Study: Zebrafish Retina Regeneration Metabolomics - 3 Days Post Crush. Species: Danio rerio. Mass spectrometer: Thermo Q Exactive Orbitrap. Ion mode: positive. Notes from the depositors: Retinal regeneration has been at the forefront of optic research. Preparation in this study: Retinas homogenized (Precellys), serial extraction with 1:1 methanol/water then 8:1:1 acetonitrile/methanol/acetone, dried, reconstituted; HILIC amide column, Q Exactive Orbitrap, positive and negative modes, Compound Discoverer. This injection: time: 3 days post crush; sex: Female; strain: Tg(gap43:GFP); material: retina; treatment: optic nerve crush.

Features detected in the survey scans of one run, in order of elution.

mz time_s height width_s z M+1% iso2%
166.072 134 2.5e5 5 - - -
145.124 134 2.1e5 12 - - -
124.087 135 2.8e6 93 - - -
186.112 135 1.2e6 45 - - -
86.097 135 4.6e5 24 - - -
134.081 135 2.5e5 29 - - -
244.097 135 1.5e5 74 - - -
113.060 137 2.2e5 106 - - -
132.066 137 1.8e5 17 - - -
186.160 137 1.7e5 25 - - -
152.138 137 1.7e5 17 - - -
198.044 138 4.6e5 24 - - -
368.168 138 2.3e5 26 - - -
258.108 138 1.5e5 46 - - -
114.055 139 4.7e5 15 - - -
147.047 139 2.2e5 18 - - -
220.127 139 2.0e5 7 - - -
143.081 139 1.7e5 42 - - -
227.120 139 1.5e5 26 - - -
100.076 140 2.4e6 46 - - -
164.074 140 1.4e6 19 1 8 43
220.112 140 6.3e5 8 - - -
123.092 140 5.6e5 94 - - -
257.100 140 3.5e5 27 - - -
246.114 141 2.2e6 17 - - -
245.118 141 5.2e5 18 - - -
220.123 141 4.9e5 15 - - -
148.095 141 3.2e5 67 - - -
264.082 141 2.0e5 24 - - -
178.035 141 1.7e5 95 - - -
91.055 142 1.4e6 25 1 9 -
202.180 142 7.0e5 23 - - -
220.112 142 5.5e5 8 - - -
324.091 142 3.7e5 16 - - -
98.024 142 2.8e5 20 - - -
346.073 142 2.2e5 19 - - -
179.056 143 1.4e5 31 - - -
226.117 144 1.9e6 40 - - -
175.123 144 2.5e5 66 - - -
247.118 144 2.1e5 19 - - -
125.090 144 2.0e5 77 - - -
282.221 144 1.4e5 89 - - -
139.050 145 2.7e6 20 1 7 -
236.078 145 2.2e6 19 - - -
146.980 145 2.1e6 32 - - -
256.097 145 2.1e6 30 - - -
278.088 145 1.6e6 28 - - -
161.107 145 7.0e5 87 - - -
184.097 145 5.7e5 20 1 13 -
90.055 145 4.6e5 19 - - -
221.115 145 4.1e5 18 - - -
461.210 145 2.9e5 12 - - -
483.192 145 1.6e5 15 - - -
295.122 146 2.9e6 21 1 13 5
274.107 146 2.0e6 29 1 17 -
202.107 146 1.8e6 20 1 11 -
156.138 146 1.1e6 16 - - -
199.169 146 6.4e5 155 - - -
268.096 146 4.9e5 10 - - -
258.074 146 3.7e5 20 - - -
219.113 146 2.8e5 32 - - -
200.107 146 2.6e5 19 - - -
228.196 146 1.8e5 63 - - -
220.113 147 5.5e5 8 - - -
172.152 147 2.1e5 129 - - -
173.081 148 4.3e5 81 - - -
237.081 148 2.1e5 26 - - -
355.172 149 4.1e5 21 - - -
221.124 149 1.9e5 7 - - -
163.133 150 5.3e5 71 - - -
110.035 150 2.1e5 28 - - -
233.175 150 2.0e5 108 - - -
170.096 151 4.0e5 109 - - -
345.034 151 2.7e5 22 - - -
260.020 151 1.9e5 16 - - -
292.229 151 1.8e5 20 - - -
313.114 152 3.6e5 25 - - -
356.118 152 3.4e5 15 - - -
338.107 152 2.1e5 15 - - -
149.117 153 7.0e5 22 - - -
272.039 153 5.9e5 60 1 15 -
106.087 153 4.2e5 23 - - -
136.060 153 4.0e5 22 - - -
124.039 153 1.7e5 20 - - -
147.984 153 1.4e5 64 - - -
137.059 155 9.6e5 37 - - -
268.096 155 9.3e5 13 - - -
103.956 155 8.7e5 77 - - -
228.102 155 4.8e5 14 - - -
316.238 155 3.4e5 20 - - -
213.185 155 1.9e5 87 - - -
176.143 155 1.9e5 63 - - -
355.121 155 1.9e5 18 - - -
206.147 155 1.5e5 81 - - -
162.102 156 2.5e5 24 - - -
312.111 157 3.1e6 29 - - -
239.175 157 4.0e5 16 - - -
123.964 157 3.6e5 63 - - -
378.138 157 3.3e5 6 - - -
119.035 157 2.4e5 5 - - -
